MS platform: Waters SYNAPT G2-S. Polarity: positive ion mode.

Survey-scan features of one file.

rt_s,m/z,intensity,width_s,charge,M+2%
45,888.448,3.9e3,8,1,-
45,216.027,3.4e3,11,-,-
45,864.449,2.9e3,7,-,-
45,977.497,2.3e3,4,-,-
45,120.075,2.3e3,12,-,-
45,193.040,1.7e3,9,-,-
45,142.547,1.7e3,5,-,-
45,355.104,1.7e3,8,-,-
45,1073.571,1.5e3,12,-,-
45,156.006,1.5e3,5,-,-
45,886.446,1.5e3,12,-,-
46,133.541,6.5e3,9,-,-
46,958.498,3.5e3,11,1,-
46,194.036,2.6e3,8,-,-
46,398.098,2.5e3,7,-,-
46,395.065,2.1e3,6,-,-
46,225.946,1.9e3,10,-,-
46,838.434,1.8e3,6,-,-
46,394.114,1.6e3,7,-,-
46,135.037,1.5e3,5,-,-
46,673.338,1.2e3,16,-,-
47,287.053,5.7e3,15,-,-
47,341.001,3.3e3,14,-,-
47,247.061,2.9e3,6,-,-
47,393.107,2.3e3,10,-,-
47,263.919,2.2e3,13,-,-
47,195.019,2.1e3,6,-,-
47,323.028,1.9e3,9,-,-
47,329.000,1.7e3,6,-,-
47,329.084,1.5e3,5,-,-
47,414.924,1.5e3,4,-,-
47,396.701,1.4e3,6,-,-
47,273.062,1.3e3,5,-,-
47,112.029,1.1e3,5,-,-
48,288.039,4.4e3,12,-,-
48,309.115,4.1e3,9,-,-
48,299.878,3.4e3,11,-,-
48,261.923,2.8e3,14,-,-
48,301.875,2.4e3,14,-,-
48,412.927,2.0e3,6,-,-
48,316.024,1.9e3,15,-,-
48,375.807,1.6e3,7,-,-
48,268.070,1.6e3,7,-,-
48,414.106,1.6e3,8,-,-
48,520.522,1.3e3,11,-,-
49,327.003,5.3e3,10,-,-
49,372.657,4.2e3,14,-,-
49,446.590,3.1e3,12,-,-
49,370.660,2.3e3,14,-,-
49,222.020,2.1e3,13,-,-
49,522.518,1.5e3,8,-,-
49,1190.781,1.4e3,16,-,-
49,432.612,1.4e3,13,-,-
49,542.540,1.3e3,7,-,-
49,358.681,1.2e3,13,-,-
49,634.421,1.1e3,16,-,-
49,116.891,1.1e3,15,-,-
49,789.089,9.2e2,8,-,-
50,374.654,3.4e3,14,-,-
50,448.587,3.0e3,15,-,-
50,990.101,2.2e3,11,-,-
50,676.400,2.0e3,13,-,-
50,809.538,1.9e3,16,-,-
50,972.129,1.8e3,13,-,-
50,376.652,1.7e3,13,-,-
50,690.378,1.7e3,7,-,-
50,618.442,1.6e3,13,-,-
50,450.590,1.5e3,5,-,-
50,430.615,1.4e3,13,-,-
50,356.684,1.4e3,14,-,-
50,562.484,1.1e3,18,-,-
50,717.370,1.1e3,11,-,-
50,604.462,1.1e3,11,-,-
50,1099.737,7.6e2,10,-,-
50,679.446,7.4e2,7,-,-
51,385.009,6.6e3,4,-,-
51,334.693,3.9e3,16,-,-
51,260.760,3.4e3,18,-,-
51,472.574,3.3e3,16,-,-
51,322.713,3.3e3,15,-,-
51,332.406,3.0e3,17,-,-
51,318.719,3.0e3,15,-,-
51,960.149,2.4e3,10,-,-
51,319.021,2.1e3,22,-,-
51,486.551,1.8e3,5,-,-
51,710.345,1.6e3,14,-,-
51,384.012,1.5e3,5,-,-
51,962.148,1.5e3,39,-,-
51,674.403,1.4e3,14,-,-
51,695.427,1.3e3,12,-,-
51,690.375,1.3e3,12,-,-
51,474.572,1.3e3,14,-,-
51,942.175,1.3e3,12,-,-
51,1146.749,1.3e3,10,-,-
51,870.445,1.1e3,10,-,-
51,853.561,1.1e3,17,-,-
51,482.557,1.0e3,13,-,-
51,1008.080,1.0e3,11,-,-
51,654.411,9.9e2,6,-,-
51,706.352,9.4e2,6,-,-
51,698.369,9.3e2,9,-,-
51,734.359,9.1e2,6,-,-
51,1134.600,8.9e2,10,-,-
51,248.781,8.5e2,10,-,-
51,354.686,8.4e2,10,-,-
51,986.115,7.8e2,7,-,-
51,1012.082,7.7e2,8,-,-
52,468.580,5.6e3,15,-,-
52,976.124,2.8e3,12,-,-
52,978.122,2.0e3,13,-,-
52,1001.524,1.9e3,13,-,-
52,269.302,1.4e3,29,-,-
52,686.198,1.4e3,6,-,-
52,988.103,1.3e3,11,-,-
52,964.146,1.2e3,9,-,-
52,304.743,1.1e3,11,-,-
52,940.178,1.1e3,8,-,-
52,632.420,9.4e2,8,-,-
52,900.195,9.1e2,12,-,-
52,946.173,8.6e2,10,-,-
52,530.531,8.4e2,8,-,-
53,470.578,5.6e3,14,-,-
53,262.758,4.3e3,20,-,-
53,692.374,2.3e3,16,-,-
53,466.583,2.3e3,12,-,-
53,264.756,2.2e3,23,-,-
53,985.642,1.8e3,25,1,-
53,244.787,1.5e3,14,-,-
53,708.349,1.5e3,10,-,-
53,456.601,1.5e3,11,-,-
53,660.427,1.3e3,8,-,-
53,450.599,1.3e3,13,-,-
53,752.330,1.1e3,7,-,-
53,765.380,9.9e2,9,-,-
53,332.766,9.9e2,9,-,-
53,1177.625,9.7e2,13,-,-
53,693.453,9.0e2,12,-,-
53,664.422,8.5e2,10,-,-
53,986.513,6.6e2,6,-,-
53,830.254,6.0e2,6,-,-
54,336.690,6.6e3,16,-,-
54,320.716,5.0e3,14,-,-
54,452.606,2.6e3,13,-,-
54,694.370,2.5e3,14,-,-
54,992.098,2.1e3,16,-,-
54,484.554,1.8e3,13,-,-
54,680.397,1.6e3,32,-,-
54,824.262,1.4e3,11,-,-
54,944.173,1.2e3,8,-,-
54,662.423,1.0e3,12,-,-
54,186.828,1.0e3,12,-,-
54,738.359,9.1e2,10,-,-
54,655.102,9.1e2,12,-,-
54,114.198,8.1e2,6,-,-
54,622.440,8.1e2,7,-,-
54,832.242,6.5e2,6,-,-
55,338.687,3.9e3,19,-,-
55,696.369,1.9e3,12,-,-
55,340.685,1.7e3,16,-,-
55,956.152,1.6e3,9,-,-
55,994.098,1.6e3,11,-,-
55,970.127,1.4e3,10,-,-
55,1105.579,1.3e3,17,-,-
55,826.260,1.2e3,10,-,-
55,629.313,1.1e3,12,-,-
55,332.619,1.1e3,9,-,-
55,842.235,1.0e3,9,-,-
55,324.711,9.7e2,11,-,-
55,600.472,8.8e2,7,-,-
55,828.260,8.6e2,10,-,-
55,114.143,8.5e2,5,-,-
55,373.809,6.0e2,6,-,-
56,323.094,5.7e3,6,-,-
56,454.603,2.9e3,11,-,-
56,638.604,2.1e3,12,-,-
56,678.396,2.0e3,12,-,-
56,941.611,1.3e3,12,-,-
56,765.515,1.1e3,13,-,-
56,721.357,1.1e3,6,-,-
56,902.193,1.1e3,8,-,-
56,394.648,8.4e2,11,-,-
56,810.265,6.6e2,7,-,-
57,246.108,1.9e3,5,-,-
57,750.334,1.2e3,13,-,-
57,1117.719,1.1e3,12,-,-
57,811.511,1.1e3,9,-,-
57,602.469,9.7e2,10,-,-
57,658.418,9.4e2,9,-,-
58,431.392,1.8e3,9,-,-
58,360.676,1.2e3,9,-,-
58,494.565,9.3e2,12,-,-
58,1030.669,6.9e2,9,-,-
58,478.322,6.1e2,6,-,-
59,881.589,1.6e3,9,-,-
59,346.346,7.9e2,8,-,-
59,366.410,6.6e2,6,-,-
59,1194.633,6.1e2,6,-,-
60,338.043,1.2e3,4,-,-
60,1002.525,1.2e3,11,-,-
61,189.073,1.1e3,6,-,-
61,332.823,1.1e3,8,-,-
63,173.042,6.6e3,6,-,-
63,249.028,3.3e3,8,-,-
63,375.034,3.1e3,5,-,-
63,309.048,1.8e3,5,-,-
63,189.008,1.6e3,7,-,-
63,332.512,1.0e3,10,-,-
64,115.039,6.0e3,7,-,-
64,156.066,4.5e3,6,-,-
64,322.067,4.3e3,6,-,-
64,228.087,2.6e3,11,-,-
64,761.584,2.3e3,7,-,-
64,126.055,2.1e3,5,-,-
64,214.069,2.1e3,10,-,-
64,824.762,1.6e3,16,-,-
64,210.077,1.5e3,7,-,-
64,309.278,1.3e3,15,-,-
64,652.409,9.7e2,8,-,-
64,670.623,7.7e2,8,-,-
65,133.050,3.3e3,11,-,-
65,218.102,2.3e3,16,-,-
65,663.451,1.8e3,8,-,-
65,578.517,1.5e3,7,-,-
65,605.545,1.3e3,10,-,-
65,542.563,1.3e3,16,-,-
65,905.689,1.2e3,6,-,-
65,817.642,1.1e3,7,-,-
65,571.597,1.0e3,28,-,-
65,654.600,1.0e3,15,-,-
65,540.442,9.5e2,7,-,-
66,172.058,1.8e3,7,-,-
66,786.594,1.7e3,11,-,-
66,400.377,1.6e3,18,-,-
66,550.489,1.5e3,4,-,-
66,512.411,1.4e3,5,-,-
66,823.749,1.4e3,6,-,-
66,616.448,1.3e3,7,-,-
66,682.629,9.3e2,17,-,-
67,1008.730,1.9e3,5,-,-
67,191.022,1.8e3,8,-,-
67,760.458,1.8e3,6,-,-
67,328.320,1.5e3,10,-,-
67,584.473,1.4e3,10,-,-
67,876.793,1.3e3,7,-,-
67,923.417,1.2e3,5,-,-
67,415.253,1.0e3,5,-,-
68,892.536,2.4e3,37,-,-
68,980.588,2.1e3,23,-,-
68,964.713,2.0e3,9,1,-
68,860.660,1.8e3,7,-,-
68,810.552,1.5e3,10,-,-
68,476.302,1.2e3,8,-,-
68,590.420,1.2e3,6,-,-
68,1078.812,1.1e3,10,-,-
69,675.199,4.6e3,6,-,-
69,241.272,4.5e3,12,-,-
69,164.128,3.8e3,28,-,-
69,904.689,2.4e3,10,-,-
69,241.235,2.3e3,7,-,-
69,1080.792,2.2e3,22,1,-
69,372.343,2.2e3,9,-,-
69,936.564,2.1e3,22,1,-
69,776.501,1.9e3,7,-,-
69,1124.815,1.8e3,14,-,-
69,556.441,1.8e3,9,-,-
69,1168.843,1.7e3,12,-,-
69,564.357,1.6e3,13,-,-
69,716.433,1.3e3,10,-,-
69,934.875,1.2e3,11,-,-
69,932.854,1.2e3,7,-,-
69,772.607,1.1e3,11,-,-
69,1020.773,1.0e3,5,-,-
69,949.712,1.0e3,8,-,-
69,848.621,1.0e3,12,-,-
69,746.547,9.7e2,7,-,-
70,346.062,3.8e3,7,-,-
70,721.498,3.0e3,11,1,-
70,1068.643,1.5e3,12,-,-
70,524.461,1.2e3,4,-,-
71,1040.622,1.5e3,9,-,-
71,332.587,1.3e3,5,-,-
72,435.140,3.0e3,6,-,-
72,992.735,2.8e3,86,-,-
72,271.096,2.0e3,6,-,-
73,427.156,4.9e3,6,-,-
73,453.081,4.3e3,5,-,-
73,511.215,3.8e3,4,-,-
73,287.070,3.4e3,7,-,-
73,519.135,2.3e3,13,-,-
73,357.063,2.3e3,5,-,-
73,452.095,2.2e3,4,-,-
73,664.453,1.6e3,5,-,-
73,419.112,1.6e3,7,-,-
73,313.273,1.5e3,16,-,-
73,674.502,1.3e3,14,-,-
73,943.696,1.2e3,6,-,-
74,365.093,5.6e3,6,-,-
74,362.145,4.9e3,5,-,-
74,1130.309,3.8e3,22,1,35
74,487.124,2.2e3,4,-,-
74,345.074,1.6e3,6,-,-
74,312.254,1.3e3,9,-,-
74,744.571,1.3e3,14,-,-
75,421.089,6.0e3,5,-,-
75,1054.289,5.6e3,38,1,-
75,335.130,4.9e3,7,-,-
75,164.092,3.4e3,8,-,-
75,128.071,2.9e3,7,-,-
75,355.120,2.6e3,7,-,-
75,441.320,2.1e3,14,-,-
75,433.072,2.1e3,12,-,-
75,747.546,2.0e3,11,-,-
75,1058.288,1.9e3,26,-,-
75,189.015,1.8e3,15,-,-
75,377.100,1.7e3,4,-,-
75,393.171,1.7e3,10,-,-
75,806.718,1.6e3,16,-,-
75,391.118,1.6e3,4,-,-
76,257.074,3.9e3,10,-,-
76,104.071,3.7e3,8,-,-
76,289.102,3.4e3,7,-,-
76,1076.302,2.2e3,10,-,-
76,985.708,2.1e3,9,-,-
76,802.634,2.1e3,5,-,-
76,957.672,2.0e3,11,-,-
76,1061.282,1.8e3,16,-,-
76,608.387,1.7e3,7,-,-
76,728.583,1.5e3,20,-,-
76,832.502,1.5e3,17,-,-
76,504.105,1.4e3,13,-,-
76,612.497,1.4e3,6,-,-
76,853.660,1.3e3,7,-,-
77,817.654,4.4e3,13,-,-
77,974.125,2.7e3,22,-,-
77,883.707,2.7e3,9,-,-
77,1036.764,2.6e3,17,-,-
77,904.676,2.5e3,11,1,-
77,600.468,2.5e3,22,-,-
77,978.119,2.4e3,21,-,-
77,137.046,2.3e3,10,-,-
77,848.511,2.2e3,8,-,-
77,1024.612,2.1e3,15,-,-
77,399.356,2.0e3,19,-,-
77,993.740,1.8e3,24,-,-
77,956.152,1.8e3,11,-,-
77,786.595,1.7e3,11,-,-
77,908.543,1.6e3,17,-,-
77,634.436,1.6e3,7,-,-
77,700.554,1.6e3,17,-,-
77,656.528,1.6e3,19,-,-
77,828.652,1.6e3,11,-,-
77,138.055,1.5e3,16,-,-
77,400.342,1.3e3,10,-,-
78,281.065,4.5e3,4,-,-
78,241.235,2.8e3,11,-,-
78,958.150,2.4e3,19,-,-
78,325.211,1.8e3,21,-,-
78,324.325,1.7e3,23,-,-
78,356.350,1.4e3,6,-,-
78,118.086,1.4e3,16,-,-
78,710.344,1.4e3,14,-,-
78,674.400,1.4e3,7,-,-
78,202.180,1.2e3,6,-,-
78,306.241,1.2e3,8,-,-
79,789.244,3.2e3,6,-,-
79,131.002,2.6e3,10,-,-
79,191.022,2.5e3,10,-,-
79,678.473,1.8e3,22,-,-
79,400.253,1.5e3,8,-,-
80,244.787,1.7e3,14,-,-
80,372.656,1.3e3,4,-,-
81,787.601,2.1e3,20,-,-
81,307.042,1.9e3,11,-,-
81,1145.747,1.9e3,13,-,-
81,1076.263,1.8e3,10,-,-
81,814.631,1.6e3,17,-,-
81,524.470,1.5e3,13,-,-
83,637.384,2.0e3,7,-,-
83,246.783,2.0e3,21,-,-
83,753.470,1.8e3,10,-,-
83,737.363,1.7e3,9,-,-
83,523.299,1.7e3,14,-,-
83,634.171,1.4e3,6,-,-
84,463.264,2.2e3,10,-,-
84,957.490,1.8e3,13,-,-
84,911.250,1.6e3,11,-,-
84,585.354,1.6e3,12,-,-
84,693.334,1.5e3,8,-,-
84,545.380,1.5e3,11,-,-
84,689.493,1.3e3,10,-,-
85,1057.693,2.1e3,8,-,-
85,459.285,1.9e3,9,-,-
85,825.414,1.8e3,17,-,-
85,289.046,1.8e3,5,-,-
85,521.310,1.7e3,11,-,-
85,782.717,1.7e3,23,-,-
85,1045.544,1.6e3,8,-,-
85,717.361,1.5e3,8,-,-
85,318.278,1.5e3,11,-,-
86,269.302,2.4e3,9,-,-
